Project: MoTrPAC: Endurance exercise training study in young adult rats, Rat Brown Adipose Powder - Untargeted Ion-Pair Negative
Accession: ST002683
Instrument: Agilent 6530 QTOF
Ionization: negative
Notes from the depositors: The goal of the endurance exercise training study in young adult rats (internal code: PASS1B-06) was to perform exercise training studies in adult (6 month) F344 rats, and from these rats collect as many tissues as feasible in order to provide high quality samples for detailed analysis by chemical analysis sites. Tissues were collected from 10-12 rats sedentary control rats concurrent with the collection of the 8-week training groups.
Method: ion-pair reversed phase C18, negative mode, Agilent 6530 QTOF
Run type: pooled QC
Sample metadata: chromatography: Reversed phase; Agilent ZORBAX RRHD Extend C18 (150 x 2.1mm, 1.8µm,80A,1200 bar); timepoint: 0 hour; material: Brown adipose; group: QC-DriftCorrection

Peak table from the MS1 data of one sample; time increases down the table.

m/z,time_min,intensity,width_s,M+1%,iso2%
918.355,2.38,2.4e3,4,-,-
752.221,2.38,2.4e3,8,-,-
577.217,2.38,2.3e3,6,-,-
487.088,2.38,2.3e3,12,-,-
767.278,2.38,2.2e3,6,-,-
215.065,2.40,1.2e4,9,-,-
665.303,2.40,1.1e4,7,34,-
454.216,2.40,1.1e4,6,26,45
136.108,2.40,1.0e4,7,-,-
607.292,2.40,9.9e3,6,29,38
294.095,2.40,9.0e3,23,-,-
736.377,2.40,8.7e3,6,44,-
742.396,2.40,8.1e3,6,27,-
754.349,2.40,8.0e3,6,-,-
114.935,2.40,7.8e3,14,-,-
270.005,2.40,7.7e3,10,-,-
588.114,2.40,7.5e3,8,39,47
536.219,2.40,7.4e3,8,29,57
561.170,2.40,6.2e3,9,38,50
383.143,2.40,6.1e3,8,32,41
760.368,2.40,5.8e3,6,-,-
524.265,2.40,5.1e3,9,-,-
818.380,2.40,4.8e3,7,39,-
689.296,2.40,4.6e3,7,43,48
368.077,2.40,4.6e3,14,-,-
435.038,2.40,4.5e3,10,31,53
535.111,2.40,4.3e3,18,-,-
741.192,2.40,4.3e3,7,48,-
836.353,2.40,4.2e3,7,40,47
618.222,2.40,4.2e3,9,-,-
452.209,2.40,4.1e3,6,-,-
453.202,2.40,3.9e3,4,-,-
543.128,2.40,3.8e3,12,-,-
499.067,2.40,3.8e3,22,-,-
594.134,2.40,3.7e3,7,-,-
432.031,2.40,3.6e3,7,-,-
756.348,2.40,3.6e3,6,-,-
677.251,2.40,3.6e3,5,-,-
288.181,2.40,3.5e3,7,-,-
517.139,2.40,3.5e3,24,-,-
824.400,2.40,3.4e3,6,-,-
771.303,2.40,3.2e3,4,-,-
907.426,2.40,3.2e3,4,-,-
317.102,2.40,3.1e3,8,-,-
299.138,2.40,3.1e3,7,-,-
599.270,2.40,3.0e3,6,-,-
303.943,2.40,2.9e3,21,-,-
702.293,2.40,2.8e3,8,-,-
895.473,2.40,2.8e3,4,-,-
375.120,2.40,2.7e3,10,-,-
913.447,2.40,2.7e3,4,-,-
730.358,2.40,2.7e3,4,-,-
467.142,2.40,2.7e3,8,-,-
812.360,2.40,2.6e3,5,-,-
681.276,2.40,2.6e3,6,-,-
441.257,2.40,2.5e3,6,-,-
608.179,2.40,2.4e3,6,-,-
381.137,2.40,2.4e3,8,-,-
847.284,2.40,2.4e3,7,-,-
901.403,2.40,2.4e3,4,-,-
441.056,2.40,2.3e3,8,-,-
415.027,2.40,2.3e3,7,-,-
179.056,2.40,2.2e3,8,-,-
601.355,2.40,2.2e3,5,-,-
989.427,2.40,2.2e3,5,-,-
610.198,2.40,2.2e3,9,-,-
306.052,2.41,1.1e4,15,-,-
99.926,2.41,1.0e4,18,-,-
310.151,2.41,6.0e3,9,-,-
570.143,2.41,5.8e3,8,46,-
576.160,2.41,5.6e3,8,-,-
549.216,2.41,5.1e3,9,37,-
765.280,2.41,4.3e3,9,-,-
430.078,2.41,4.2e3,19,44,-
558.164,2.41,4.1e3,6,-,-
759.260,2.41,3.4e3,7,-,-
714.247,2.41,3.1e3,10,-,-
753.328,2.41,3.0e3,8,-,-
729.238,2.41,2.9e3,7,-,-
643.173,2.41,2.8e3,9,-,-
418.069,2.41,2.8e3,12,-,-
445.194,2.41,2.7e3,4,-,-
747.210,2.41,2.5e3,6,-,-
670.215,2.41,2.4e3,12,-,-
759.357,2.41,2.2e3,4,-,-
541.129,2.43,8.8e3,11,-,-
423.083,2.43,7.6e3,10,27,-
110.025,2.43,5.3e3,13,-,-
118.929,2.43,4.7e3,14,-,-
676.234,2.43,4.6e3,11,-,-
131.916,2.43,4.3e3,18,-,-
111.021,2.43,4.2e3,13,-,-
308.046,2.43,4.1e3,19,-,-
606.182,2.43,4.0e3,10,-,-
303.045,2.43,3.6e3,10,-,-
696.206,2.43,2.8e3,10,-,-
625.201,2.43,2.8e3,10,-,-
770.190,2.43,2.7e3,10,-,-
200.057,2.43,2.6e3,13,-,-
696.276,2.43,2.6e3,8,-,-
188.046,2.43,2.6e3,16,-,-
553.085,2.43,2.3e3,7,-,-
394.072,2.43,2.2e3,21,-,-
388.052,2.45,9.0e3,24,-,-
623.133,2.45,5.3e3,18,-,-
617.114,2.45,4.6e3,19,-,-
478.142,2.45,4.1e3,13,-,-
472.053,2.45,3.9e3,23,-,-
554.128,2.45,3.4e3,6,-,-
505.086,2.45,3.0e3,13,-,-
776.211,2.45,2.7e3,11,-,-
652.143,2.45,2.6e3,13,-,-
100.934,2.46,6.5e3,15,-,-
487.132,2.46,5.4e3,12,33,-
115.921,2.46,5.3e3,15,-,-
528.069,2.46,3.8e3,10,-,-
345.991,2.46,3.0e3,16,-,-
512.079,2.46,2.8e3,16,-,-
611.181,2.46,2.5e3,10,-,-
781.117,2.46,2.4e3,5,-,-
359.003,2.48,1.1e4,16,-,-
452.083,2.48,9.6e3,27,-,-
325.066,2.48,9.6e3,7,-,-
470.056,2.48,8.7e3,23,-,-
534.085,2.48,7.4e3,8,-,-
552.059,2.48,6.1e3,10,-,-
546.041,2.48,5.9e3,9,32,58
61.989,2.48,4.5e3,20,-,-
472.126,2.48,4.1e3,13,-,-
681.144,2.48,2.9e3,21,-,-
554.055,2.48,2.7e3,21,-,-
467.950,2.48,2.6e3,7,-,-
407.067,2.48,2.4e3,6,-,-
367.975,2.48,2.3e3,13,-,-
385.946,2.48,2.2e3,9,-,-
401.051,2.50,4.8e3,7,-,-
628.043,2.50,4.8e3,10,35,49
441.007,2.50,4.7e3,8,-,-
506.023,2.50,2.8e3,10,-,-
494.071,2.50,2.7e3,10,-,-
570.054,2.50,2.7e3,7,-,-
449.978,2.50,2.2e3,14,-,-
692.071,2.50,2.2e3,6,-,-
382.981,2.50,2.2e3,6,-,-
143.992,2.53,5.6e3,15,-,-
232.976,2.53,2.7e3,12,-,-
494.937,2.53,2.7e3,20,-,-
474.968,2.55,8.7e3,24,-,-
640.966,2.55,2.7e3,13,-,-
398.982,2.56,9.3e3,30,18,-
516.954,2.56,5.0e3,26,-,-
482.983,2.56,4.3e3,22,-,-
720.975,2.56,2.9e3,16,-,-
614.926,2.56,2.3e3,15,-,-
550.954,2.56,2.3e3,14,-,-
538.998,2.58,6.1e3,16,-,-
616.922,2.58,2.7e3,20,-,-
632.958,2.58,2.7e3,11,-,-
734.924,2.58,2.5e3,18,-,-
662.988,2.58,2.5e3,12,-,-
614.919,2.58,2.3e3,19,-,-
638.973,2.60,4.9e3,18,33,-
562.988,2.60,3.8e3,16,-,-
545.015,2.60,3.6e3,16,-,-
217.854,2.60,3.1e3,44,-,-
632.955,2.60,3.1e3,16,-,-
656.950,2.60,3.0e3,19,-,-
511.950,2.60,3.0e3,18,-,-
592.938,2.60,2.9e3,21,-,-
658.939,2.60,2.9e3,16,40,-
632.890,2.60,2.8e3,14,-,-
314.873,2.60,2.7e3,11,-,-
732.924,2.60,2.5e3,8,-,-
628.873,2.60,2.4e3,18,-,-
600.954,2.60,2.2e3,13,-,-
206.011,2.60,2.2e3,17,-,-
463.012,2.61,9.1e3,16,-,-
556.971,2.61,8.9e3,19,27,56
480.985,2.61,8.2e3,22,-,-
316.979,2.61,8.1e3,30,-,-
392.965,2.61,7.3e3,23,-,-
498.983,2.61,5.5e3,20,-,-
510.934,2.61,4.2e3,20,-,-
621.001,2.61,4.1e3,14,-,-
576.940,2.61,3.7e3,21,-,-
394.961,2.61,3.2e3,27,-,-
352.948,2.61,2.8e3,28,-,-
532.925,2.61,2.6e3,24,-,-
412.935,2.61,2.5e3,25,-,-
634.888,2.61,2.4e3,8,-,-
431.945,2.61,2.3e3,13,-,-
452.920,2.61,2.3e3,25,-,-
158.939,2.63,1.1e4,32,-,-
236.972,2.63,7.6e3,36,-,-
456.996,2.63,7.2e3,19,-,-
422.998,2.63,5.4e3,17,-,-
580.986,2.63,4.1e3,16,-,-
296.900,2.63,3.8e3,17,-,-
267.935,2.63,3.1e3,22,-,-
554.874,2.63,2.5e3,17,-,-
